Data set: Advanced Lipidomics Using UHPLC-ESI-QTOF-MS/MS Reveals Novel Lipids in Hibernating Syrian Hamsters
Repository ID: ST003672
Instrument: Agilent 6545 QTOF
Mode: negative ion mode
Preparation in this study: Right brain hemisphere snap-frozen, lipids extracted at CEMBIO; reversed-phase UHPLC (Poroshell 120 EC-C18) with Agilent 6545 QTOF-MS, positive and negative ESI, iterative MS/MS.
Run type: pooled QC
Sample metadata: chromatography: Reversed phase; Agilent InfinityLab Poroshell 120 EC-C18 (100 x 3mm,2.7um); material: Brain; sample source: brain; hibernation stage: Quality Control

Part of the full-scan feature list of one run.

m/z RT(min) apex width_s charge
880.647 11.61 2.2e3 10 1
958.627 11.61 1.9e3 5 1
1022.672 11.61 1.6e3 5 1
1054.643 11.61 1.2e3 2 -
1044.653 11.61 1.1e3 3 -
157.122 11.61 9.7e2 21 -
602.343 11.61 8.5e2 5 -
868.001 11.61 8.5e2 45 -
737.592 11.62 3.2e3 12 1
966.633 11.62 1.9e3 5 1
878.563 11.62 1.4e3 2 -
1022.568 11.62 1.1e3 3 -
880.568 11.62 9.3e2 2 -
680.544 11.63 5.1e3 4 1
920.643 11.63 4.4e3 4 1
566.550 11.63 3.4e3 4 1
602.527 11.63 3.3e3 5 1
948.673 11.63 3.2e3 4 1
940.565 11.63 2.6e3 4 1
852.645 11.63 2.3e3 3 1
369.300 11.63 1.7e3 50 -
938.602 11.63 1.4e3 4 -
906.675 11.63 1.2e3 7 -
355.284 11.63 8.4e2 9 -
1076.835 11.63 8.0e2 3 -
285.269 11.63 4.3e3 59 -
341.268 11.63 1.1e3 40 -
1030.676 11.63 1.0e3 3 -
102.974 11.63 1.0e3 46 -
1557.209 11.63 9.7e2 2 -
850.822 11.63 9.1e2 2 -
232.170 11.63 8.6e2 41 -
1090.850 11.63 7.6e2 2 -
916.567 11.64 3.4e3 6 1
898.624 11.64 2.9e3 3 1
519.349 11.64 2.4e3 24 -
1016.578 11.64 2.4e3 5 1
383.315 11.64 1.9e3 46 -
944.607 11.64 1.9e3 4 1
825.612 11.64 1.5e3 5 -
1008.656 11.64 1.4e3 3 1
998.567 11.64 1.4e3 7 -
755.569 11.64 1.3e3 13 -
1098.581 11.64 1.2e3 4 -
1030.637 11.64 9.5e2 2 -
242.175 11.64 9.4e2 53 -
676.546 11.64 9.4e2 12 -
905.572 11.64 9.0e2 2 -
466.308 11.65 6.2e3 38 -
896.659 11.65 5.0e3 3 1
269.247 11.65 4.1e3 401 -
970.628 11.65 4.0e3 4 1
822.564 11.65 3.3e3 5 1
1056.654 11.65 2.8e3 4 1
938.706 11.65 1.7e3 3 -
892.570 11.65 1.7e3 3 -
594.545 11.65 1.5e3 3 -
682.596 11.65 1.5e3 5 -
1088.837 11.65 1.2e3 2 -
396.315 11.65 1.2e3 13 -
485.259 11.65 1.2e3 11 -
939.607 11.65 1.1e3 3 -
1094.916 11.65 1.1e3 2 1
855.580 11.66 5.0e3 4 1
1034.672 11.66 3.9e3 4 1
709.560 11.66 1.7e3 8 1
903.621 11.66 1.5e3 5 1
807.593 11.66 9.9e2 3 -
171.138 11.66 7.9e2 5 -
702.603 11.67 5.9e3 5 1
764.559 11.67 4.2e3 3 1
397.331 11.67 3.0e3 21 1
824.614 11.67 2.0e3 3 -
487.254 11.67 1.9e3 12 -
920.559 11.67 1.7e3 20 1
883.612 11.67 1.0e3 2 -
366.269 11.67 9.5e2 10 -
566.523 11.67 8.1e2 3 -
901.662 11.68 2.8e3 5 1
705.575 11.68 2.1e3 7 1
708.614 11.68 1.9e3 5 1
990.650 11.68 1.2e3 2 -
444.260 11.68 1.0e3 8 -
877.574 11.68 9.7e2 2 -
395.313 11.68 4.1e3 16 -
441.261 11.68 3.6e3 16 -
639.519 11.68 2.6e3 4 1
673.572 11.68 1.9e3 5 -
983.663 11.68 1.8e3 3 -
878.650 11.68 1.2e3 3 1
419.238 11.68 1.1e3 10 -
270.251 11.68 1.0e3 5 -
682.536 11.68 9.2e2 16 -
646.551 11.68 9.1e2 3 -
958.574 11.68 9.1e2 3 -
131.034 11.68 8.4e2 11 -
670.598 11.69 4.9e3 4 1
699.588 11.69 2.0e3 4 1
394.316 11.69 1.5e3 14 -
724.579 11.69 1.5e3 31 -
